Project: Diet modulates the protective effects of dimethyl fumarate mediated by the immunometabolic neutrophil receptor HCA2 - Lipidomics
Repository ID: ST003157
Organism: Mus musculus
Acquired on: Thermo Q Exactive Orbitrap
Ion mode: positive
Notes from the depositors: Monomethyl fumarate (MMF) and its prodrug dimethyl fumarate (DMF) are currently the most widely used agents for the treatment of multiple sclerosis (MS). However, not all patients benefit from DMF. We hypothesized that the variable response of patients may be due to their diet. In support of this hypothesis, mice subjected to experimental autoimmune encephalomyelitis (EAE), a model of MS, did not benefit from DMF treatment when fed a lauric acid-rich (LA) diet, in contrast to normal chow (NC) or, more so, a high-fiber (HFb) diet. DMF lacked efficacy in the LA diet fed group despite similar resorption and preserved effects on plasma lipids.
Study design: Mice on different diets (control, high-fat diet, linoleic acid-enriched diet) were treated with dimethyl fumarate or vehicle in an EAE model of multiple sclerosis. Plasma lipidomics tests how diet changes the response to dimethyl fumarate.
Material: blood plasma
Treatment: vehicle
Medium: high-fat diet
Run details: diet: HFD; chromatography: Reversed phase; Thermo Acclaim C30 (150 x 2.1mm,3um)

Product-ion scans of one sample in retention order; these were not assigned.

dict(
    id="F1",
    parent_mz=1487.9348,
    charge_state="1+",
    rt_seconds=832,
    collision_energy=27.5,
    peaks=[(204.087,999),(264.269,616),(186.077,486),(126.055,220),(618.620,189),(144.066,172),(138.055,170),(290.088,131),(168.066,93),(282.279,74),(600.605,65),(780.669,62),(252.269,53),(366.140,50)]
)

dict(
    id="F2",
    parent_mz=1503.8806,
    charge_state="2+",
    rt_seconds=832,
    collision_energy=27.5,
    peaks=[(1185.802,999),(1186.797,881),(1187.801,173),(1140.853,107),(1515.891,95),(872.022,94),(672.435,77),(448.600,74),(483.935,67),(311.323,66),(276.884,64),(264.220,61),(269.987,60),(218.790,53)]
)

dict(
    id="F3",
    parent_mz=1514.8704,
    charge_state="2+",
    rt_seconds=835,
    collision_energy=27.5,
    peaks=[(1185.797,999),(1514.861,319),(1496.859,152),(352.064,142),(1293.788,94),(2099.596,61),(982.719,55),(805.884,53),(330.429,47)]
)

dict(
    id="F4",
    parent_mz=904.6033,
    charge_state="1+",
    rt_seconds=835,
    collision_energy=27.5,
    peaks=[(146.982,999),(653.544,797),(91.951,547),(86.097,410),(777.542,364),(836.608,282),(721.844,152),(432.854,137),(610.023,130),(208.891,126),(91.915,125),(64.950,99)]
)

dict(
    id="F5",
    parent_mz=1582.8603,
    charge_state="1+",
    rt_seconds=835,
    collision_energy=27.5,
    peaks=[(1185.798,999),(1496.880,264),(802.662,213),(1293.055,208),(1004.673,207),(207.518,119),(207.830,114),(198.491,113),(148.821,112),(175.500,108)]
)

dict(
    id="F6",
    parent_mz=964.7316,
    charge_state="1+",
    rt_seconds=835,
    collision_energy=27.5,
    peaks=[(91.950,999),(622.614,828),(300.290,550),(264.270,289),(282.280,262),(343.838,257),(261.226,229),(220.141,228),(398.928,213),(460.281,213),(286.960,206),(71.915,182)]
)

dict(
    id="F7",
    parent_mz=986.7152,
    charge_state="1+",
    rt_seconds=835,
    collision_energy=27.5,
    peaks=[(986.720,999),(91.949,416),(91.955,278),(552.397,243),(724.222,165)]
)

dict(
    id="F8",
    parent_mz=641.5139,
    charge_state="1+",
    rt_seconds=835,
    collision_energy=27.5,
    peaks=[(641.511,999),(91.950,878),(57.070,406),(91.955,400),(334.014,326),(599.404,322),(116.931,287),(57.034,255)]
)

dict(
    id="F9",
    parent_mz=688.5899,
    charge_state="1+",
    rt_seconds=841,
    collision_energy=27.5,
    peaks=[(91.949,999),(91.955,953),(208.192,645),(269.267,599),(442.855,583),(607.249,577),(142.043,558),(60.088,491),(56.087,435)]
)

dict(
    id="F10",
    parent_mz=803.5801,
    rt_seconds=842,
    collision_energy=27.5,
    peaks=[(184.074,999),(185.078,135),(164.009,56),(91.953,42),(86.097,40)]
)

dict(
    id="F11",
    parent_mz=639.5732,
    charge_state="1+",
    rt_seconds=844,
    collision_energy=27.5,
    peaks=[(91.955,999),(307.300,841),(91.949,784),(67.054,711),(81.070,677),(299.982,621),(220.165,535),(188.818,535),(93.070,522),(492.189,520),(109.095,492)]
)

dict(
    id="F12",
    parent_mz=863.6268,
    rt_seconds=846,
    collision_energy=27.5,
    peaks=[(612.570,999),(736.568,731),(86.097,271),(146.982,253),(184.074,198),(91.949,163),(846.827,124),(721.935,112),(148.102,90),(107.846,86)]
)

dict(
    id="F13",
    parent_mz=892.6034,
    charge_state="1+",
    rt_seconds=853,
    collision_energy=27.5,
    peaks=[(184.074,999),(146.982,467),(641.549,333),(86.097,258),(91.954,257),(765.543,222),(91.947,163),(824.591,135),(205.245,93)]
)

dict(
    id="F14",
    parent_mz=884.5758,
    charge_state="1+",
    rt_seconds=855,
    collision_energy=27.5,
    peaks=[(884.577,999),(91.949,250),(91.955,205),(584.649,117),(148.935,117),(852.549,107),(609.169,103),(252.055,103),(135.956,102),(181.884,97),(251.306,92),(173.006,90),(108.000,89)]
)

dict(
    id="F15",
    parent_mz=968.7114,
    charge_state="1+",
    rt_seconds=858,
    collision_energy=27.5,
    peaks=[(387.292,999),(91.954,654),(219.176,567),(91.948,434),(575.820,219),(757.557,216),(235.115,208),(377.352,174)]
)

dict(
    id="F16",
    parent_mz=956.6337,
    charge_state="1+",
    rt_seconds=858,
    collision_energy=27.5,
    peaks=[(705.579,999),(91.950,610),(146.982,559),(86.097,279),(683.606,165),(406.885,150),(156.919,120),(133.039,111)]
)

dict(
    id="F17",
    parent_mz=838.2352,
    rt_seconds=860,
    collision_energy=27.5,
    peaks=[(184.074,999),(91.950,169),(91.058,74),(357.073,64),(241.094,56),(252.242,55),(362.025,54),(167.057,51),(408.993,49),(284.115,48),(358.069,47),(326.760,46),(148.164,46),(185.078,45),(227.239,44)]
)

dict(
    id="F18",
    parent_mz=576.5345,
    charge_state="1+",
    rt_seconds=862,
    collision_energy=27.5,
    peaks=[(91.951,999),(435.973,267),(176.138,247),(288.223,240),(329.921,205),(79.103,184),(104.866,180),(51.070,150)]
)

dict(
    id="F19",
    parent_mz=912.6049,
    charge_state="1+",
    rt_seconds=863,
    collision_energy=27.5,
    peaks=[(91.949,999),(785.545,898),(146.983,653),(396.397,350),(388.385,314)]
)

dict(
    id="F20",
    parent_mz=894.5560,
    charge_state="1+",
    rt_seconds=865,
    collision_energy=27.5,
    peaks=[(826.573,999),(91.952,226),(167.979,81),(618.833,63),(760.490,59),(401.962,57),(769.501,57),(83.927,55),(204.190,52),(343.762,52),(66.074,50),(121.068,48)]
)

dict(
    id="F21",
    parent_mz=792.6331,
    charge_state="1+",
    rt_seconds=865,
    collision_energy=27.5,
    peaks=[(792.636,999),(184.074,730),(91.954,169),(387.289,134),(700.420,66),(60.894,54)]
)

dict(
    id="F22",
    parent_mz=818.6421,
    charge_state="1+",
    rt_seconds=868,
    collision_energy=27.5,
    peaks=[(184.074,999),(818.650,256),(91.952,248),(609.890,68),(182.070,51),(104.958,49)]
)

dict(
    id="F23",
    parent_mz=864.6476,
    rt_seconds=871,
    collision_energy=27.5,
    peaks=[(184.074,999),(91.950,218),(86.097,92),(791.000,67),(268.757,66),(392.993,61),(750.601,60),(146.983,59),(151.906,54),(68.025,52),(130.165,51)]
)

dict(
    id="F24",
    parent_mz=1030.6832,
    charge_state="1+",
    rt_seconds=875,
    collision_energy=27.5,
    peaks=[(1030.676,999),(769.476,700),(91.954,671),(91.948,464),(826.565,419),(386.146,356),(147.862,308),(396.093,298),(223.951,296),(506.746,296),(175.895,294),(317.119,292),(193.196,291),(181.841,281),(79.112,276)]
)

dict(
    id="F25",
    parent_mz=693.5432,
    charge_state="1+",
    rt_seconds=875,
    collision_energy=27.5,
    peaks=[(91.952,999),(693.541,792),(204.099,292),(99.949,257),(153.024,251)]
)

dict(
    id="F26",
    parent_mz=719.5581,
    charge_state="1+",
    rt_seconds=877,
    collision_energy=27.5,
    peaks=[(719.559,999),(91.954,179),(91.949,152),(111.936,84),(93.975,81),(121.908,74),(57.911,67)]
)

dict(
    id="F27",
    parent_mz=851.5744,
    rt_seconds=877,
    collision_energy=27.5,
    peaks=[(184.074,999),(185.078,109),(851.572,43)]
)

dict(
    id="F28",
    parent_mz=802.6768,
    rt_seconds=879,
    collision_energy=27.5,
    peaks=[(184.074,999),(185.078,97),(186.079,58),(164.009,51),(622.614,44),(91.953,43)]
)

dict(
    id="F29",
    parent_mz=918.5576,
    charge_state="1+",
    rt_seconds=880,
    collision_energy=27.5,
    peaks=[(850.573,999),(91.952,278),(184.074,232),(167.980,136),(370.092,110),(752.260,94),(574.550,93),(262.182,91),(283.023,91),(133.853,87),(147.176,85)]
)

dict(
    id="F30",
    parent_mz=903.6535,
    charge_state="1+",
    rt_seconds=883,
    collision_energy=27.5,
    peaks=[(652.603,999),(776.596,630),(86.097,254),(835.668,138),(146.982,135),(91.953,50)]
)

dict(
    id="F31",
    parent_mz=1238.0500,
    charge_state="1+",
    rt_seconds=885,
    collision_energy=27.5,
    peaks=[(91.949,999),(652.603,862),(653.600,747),(643.528,541),(776.596,374),(538.849,330),(205.910,315),(222.919,291),(86.097,287),(368.102,278),(230.049,275),(145.146,265)]
)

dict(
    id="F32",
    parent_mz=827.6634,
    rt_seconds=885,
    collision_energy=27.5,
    peaks=[(184.074,999),(185.078,221),(186.078,103)]
)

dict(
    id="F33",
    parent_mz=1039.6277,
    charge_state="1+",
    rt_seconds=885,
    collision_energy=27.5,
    peaks=[(652.603,999),(776.595,912),(835.669,390),(86.097,225),(91.950,217),(146.982,103),(815.984,62),(475.024,51),(752.162,51)]
)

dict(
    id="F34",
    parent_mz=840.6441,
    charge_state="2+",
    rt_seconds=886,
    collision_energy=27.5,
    peaks=[(184.074,999),(781.615,50)]
)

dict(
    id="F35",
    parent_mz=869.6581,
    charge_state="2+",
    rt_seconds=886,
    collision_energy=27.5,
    peaks=[(184.074,999),(185.077,278),(1388.060,256),(1674.024,242),(1465.724,223),(481.038,187),(380.802,183),(504.997,171),(266.936,170),(303.185,157),(339.125,155),(266.904,154),(171.243,126),(151.861,117),(127.089,98)]
)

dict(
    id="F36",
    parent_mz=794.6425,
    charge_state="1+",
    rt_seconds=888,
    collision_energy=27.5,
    peaks=[(184.074,999),(91.949,40)]
)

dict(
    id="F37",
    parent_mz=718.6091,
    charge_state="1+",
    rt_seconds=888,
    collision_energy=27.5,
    peaks=[(184.074,999),(91.951,125)]
)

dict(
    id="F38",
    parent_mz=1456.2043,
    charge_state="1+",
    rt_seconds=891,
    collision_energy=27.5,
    peaks=[(652.602,999),(653.604,637),(777.601,542),(776.595,540),(1083.761,108),(145.994,104),(233.796,93),(651.940,93),(514.706,92),(116.872,89)]
)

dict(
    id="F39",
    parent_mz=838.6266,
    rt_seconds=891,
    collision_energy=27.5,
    peaks=[(655.614,999),(184.074,590),(146.982,496),(779.607,430),(86.097,423),(654.610,406),(653.604,276),(87.100,114),(91.949,73),(778.597,68),(185.078,52),(633.581,49)]
)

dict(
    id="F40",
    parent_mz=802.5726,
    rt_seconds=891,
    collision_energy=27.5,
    peaks=[(184.074,999),(91.951,93),(164.009,89),(120.966,69),(185.077,67),(86.097,43)]
)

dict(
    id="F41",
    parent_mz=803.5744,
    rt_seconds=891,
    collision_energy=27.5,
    peaks=[(184.074,999),(185.078,151),(91.954,137),(662.552,117),(164.009,98),(91.948,71),(120.967,68),(760.527,64),(601.876,60)]
)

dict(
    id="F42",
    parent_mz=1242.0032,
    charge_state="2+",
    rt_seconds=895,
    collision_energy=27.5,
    peaks=[(652.603,999),(776.596,973),(835.669,471),(777.598,301),(653.606,289),(836.672,197)]
)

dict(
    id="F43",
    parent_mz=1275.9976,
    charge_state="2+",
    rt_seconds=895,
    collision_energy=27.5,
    peaks=[(776.596,999),(652.602,995),(653.607,597),(835.669,572),(777.597,560),(836.667,358),(778.604,101),(837.680,88),(1767.133,55),(2183.912,53),(654.621,42)]
)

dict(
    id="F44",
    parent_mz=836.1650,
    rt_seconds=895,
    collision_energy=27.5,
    peaks=[(652.603,999),(86.097,320),(146.982,303),(653.605,273),(776.596,240),(777.601,93),(91.949,74),(652.712,42)]
)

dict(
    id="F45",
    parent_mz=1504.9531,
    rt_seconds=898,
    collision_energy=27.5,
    peaks=[(204.087,999),(186.076,473),(264.270,386),(265.274,385),(205.091,282),(126.055,223),(144.067,157),(652.602,157),(187.080,142),(138.056,118),(366.749,110),(207.793,108),(346.892,107),(119.406,93)]
)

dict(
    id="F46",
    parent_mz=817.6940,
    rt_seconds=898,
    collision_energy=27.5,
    peaks=[(184.074,999),(185.078,138)]
)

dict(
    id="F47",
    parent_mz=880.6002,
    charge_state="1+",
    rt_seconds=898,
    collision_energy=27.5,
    peaks=[(146.982,999),(629.551,534),(753.542,335),(86.097,298),(812.619,252),(607.567,234),(184.074,218),(91.953,72)]
)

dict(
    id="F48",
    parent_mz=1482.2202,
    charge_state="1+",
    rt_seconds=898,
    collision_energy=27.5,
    peaks=[(652.603,999),(776.598,590),(835.669,144),(519.579,95),(915.111,94),(531.313,94),(570.858,91),(348.262,89),(159.845,80)]
)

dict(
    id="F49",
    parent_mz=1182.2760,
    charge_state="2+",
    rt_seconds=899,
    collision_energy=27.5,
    peaks=[(652.603,999),(1200.821,895),(1199.827,843),(776.587,685),(1528.892,402),(1529.896,380),(835.674,379),(653.605,378),(777.598,312),(352.064,169),(826.048,162),(455.444,143),(840.063,143),(580.258,140),(178.167,112),(183.804,110)]
)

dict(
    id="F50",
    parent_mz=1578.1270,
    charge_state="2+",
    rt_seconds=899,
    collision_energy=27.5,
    peaks=[(776.596,999),(652.600,955),(1199.812,804),(835.670,690),(777.598,551),(653.614,366),(2867.817,344),(1442.317,262),(1281.624,257),(929.558,251),(319.025,195),(525.221,182),(247.214,173),(282.539,163),(227.092,126)]
)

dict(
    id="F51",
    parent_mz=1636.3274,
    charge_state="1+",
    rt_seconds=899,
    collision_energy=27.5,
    peaks=[(653.605,999),(652.604,961),(184.074,872),(776.595,617),(777.597,412),(763.144,247),(552.127,232),(499.192,204),(374.723,203),(250.837,184),(146.982,171),(217.004,155),(120.212,113),(119.893,108)]
)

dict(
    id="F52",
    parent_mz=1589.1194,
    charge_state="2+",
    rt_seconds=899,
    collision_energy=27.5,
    peaks=[(652.603,999),(776.601,651),(835.666,475),(777.596,314),(3133.449,267),(2718.534,212),(836.700,187),(653.612,170),(518.718,144),(227.990,133),(314.136,124)]
)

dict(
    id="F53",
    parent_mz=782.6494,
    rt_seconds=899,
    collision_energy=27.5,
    peaks=[(184.074,999),(264.270,364),(337.276,164),(252.269,69),(86.097,68),(602.587,47),(95.086,42)]
)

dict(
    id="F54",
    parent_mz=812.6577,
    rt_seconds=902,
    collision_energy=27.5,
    peaks=[(146.982,999),(86.097,301),(629.545,274),(607.568,196),(184.074,180),(753.543,80),(469.269,43)]
)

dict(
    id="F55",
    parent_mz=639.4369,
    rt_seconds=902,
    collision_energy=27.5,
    peaks=[(452.364,999),(91.951,344),(515.838,94),(338.222,86),(462.083,82),(111.951,76),(171.981,71)]
)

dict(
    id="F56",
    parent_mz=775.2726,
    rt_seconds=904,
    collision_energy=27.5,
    peaks=[(184.074,999),(239.096,122),(167.056,105),(240.098,86),(225.044,78),(91.953,73),(185.079,69),(241.095,51),(299.064,47),(301.059,47),(86.097,44),(226.046,42)]
)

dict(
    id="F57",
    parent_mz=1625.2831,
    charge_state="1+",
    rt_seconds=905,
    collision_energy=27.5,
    peaks=[(626.586,999),(652.603,817),(750.575,698),(776.602,638),(627.593,550),(809.653,388),(751.588,378),(653.606,348),(146.982,341),(777.596,260),(778.604,235),(835.675,230),(654.611,220),(184.074,212),(812.624,199),(810.659,166),(752.589,161),(252.805,105)]
)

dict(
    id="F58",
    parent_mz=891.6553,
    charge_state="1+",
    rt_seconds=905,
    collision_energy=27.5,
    peaks=[(626.586,999),(184.074,860),(750.577,626),(91.951,452),(86.097,291),(146.982,175),(764.562,151),(185.077,130),(158.901,111),(674.988,107)]
)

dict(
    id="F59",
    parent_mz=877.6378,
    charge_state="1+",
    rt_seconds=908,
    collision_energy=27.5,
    peaks=[(626.587,999),(750.580,672),(184.074,390),(86.097,234),(146.982,181),(809.650,165),(91.952,68),(185.077,44)]
)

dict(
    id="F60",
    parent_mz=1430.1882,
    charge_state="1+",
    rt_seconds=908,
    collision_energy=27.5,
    peaks=[(626.586,999),(627.592,819),(750.581,652),(751.581,552),(146.982,218),(810.646,173),(809.651,161),(1174.276,98),(296.992,83),(159.971,82)]
)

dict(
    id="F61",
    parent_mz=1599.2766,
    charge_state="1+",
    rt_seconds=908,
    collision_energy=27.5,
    peaks=[(626.587,999),(750.582,740),(627.592,489),(809.650,326),(184.074,299),(751.580,287),(628.589,264),(629.546,260),(146.982,242),(752.588,191),(753.546,183),(810.659,154),(812.626,78),(1213.781,76),(528.914,64),(294.534,63),(198.090,58),(385.436,58)]
)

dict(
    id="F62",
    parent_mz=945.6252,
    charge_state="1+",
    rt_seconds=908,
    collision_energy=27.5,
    peaks=[(626.587,999),(750.579,828),(809.656,213),(146.982,159),(86.097,131),(91.949,88),(748.062,56),(864.843,52),(517.798,43),(104.950,42)]
)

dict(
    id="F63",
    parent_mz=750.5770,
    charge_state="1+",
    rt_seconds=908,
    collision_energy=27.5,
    peaks=[(626.589,999),(91.952,790),(146.982,377),(184.075,171),(573.053,111),(571.351,101),(608.824,97),(348.410,94)]
)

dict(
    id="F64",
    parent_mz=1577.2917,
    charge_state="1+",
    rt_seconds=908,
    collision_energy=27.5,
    peaks=[(184.074,999),(626.588,111),(185.078,80),(750.570,76),(681.559,72),(732.670,69),(552.809,65),(288.169,61),(230.214,53),(257.780,45),(154.401,44),(202.086,44),(135.527,42)]
)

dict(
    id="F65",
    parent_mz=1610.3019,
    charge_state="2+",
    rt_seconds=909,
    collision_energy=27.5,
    peaks=[(750.587,999),(626.589,700),(627.593,539),(809.658,536),(751.582,384),(810.655,344),(1805.856,286),(2309.287,275),(763.569,271),(386.108,197),(462.987,189),(532.992,188),(371.829,165)]
)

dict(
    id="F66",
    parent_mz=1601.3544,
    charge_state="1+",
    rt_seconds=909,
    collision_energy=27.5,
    peaks=[(184.074,999),(626.584,354),(627.593,243),(146.982,198),(751.585,164),(750.581,144),(628.599,103),(298.282,66),(185.077,55),(162.404,47),(167.269,45)]
)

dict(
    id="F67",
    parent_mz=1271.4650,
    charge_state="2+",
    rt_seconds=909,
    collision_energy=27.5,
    peaks=[(750.579,999),(809.656,706),(626.582,606),(751.587,260),(810.651,208),(627.588,190),(1036.087,160),(762.939,160),(978.521,155),(483.609,124),(483.398,124),(215.507,116),(351.059,115),(266.549,107)]
)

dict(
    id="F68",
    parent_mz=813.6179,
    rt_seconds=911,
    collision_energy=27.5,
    peaks=[(184.074,999),(86.097,47)]
)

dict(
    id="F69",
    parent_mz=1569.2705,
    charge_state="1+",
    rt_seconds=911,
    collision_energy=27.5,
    peaks=[(184.074,999),(626.584,72),(879.822,57),(249.272,53),(440.465,50),(595.110,47),(195.758,45),(290.342,43)]
)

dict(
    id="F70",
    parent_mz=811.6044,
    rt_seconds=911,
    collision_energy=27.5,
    peaks=[(628.594,999),(184.074,750),(264.269,519),(752.586,382),(146.982,315),(86.097,312),(265.273,288),(627.591,253),(626.591,103),(91.951,65),(252.269,64),(185.078,61),(282.281,59),(87.100,55),(751.583,50),(283.284,40)]
)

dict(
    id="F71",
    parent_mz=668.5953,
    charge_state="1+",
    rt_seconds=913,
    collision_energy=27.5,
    peaks=[(668.597,999),(91.949,23),(185.024,9),(161.160,9),(554.846,9)]
)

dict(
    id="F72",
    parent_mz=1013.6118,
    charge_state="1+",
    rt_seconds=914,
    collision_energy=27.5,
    peaks=[(750.581,999),(626.585,922),(809.649,390),(91.951,349),(654.547,269),(86.097,247),(146.983,138),(875.585,116),(370.007,107),(416.131,101),(789.738,100),(471.536,100),(216.840,99),(249.980,94),(176.139,87),(164.121,86)]
)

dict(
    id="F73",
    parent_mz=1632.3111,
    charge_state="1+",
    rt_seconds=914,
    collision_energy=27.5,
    peaks=[(763.565,999),(639.566,458),(617.587,420),(1302.772,400),(185.556,279),(146.982,263),(159.547,239)]
)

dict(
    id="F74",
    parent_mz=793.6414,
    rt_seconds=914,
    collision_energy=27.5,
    peaks=[(264.269,999),(265.273,586),(184.074,108),(252.269,100),(282.280,87),(253.273,66),(283.284,62)]
)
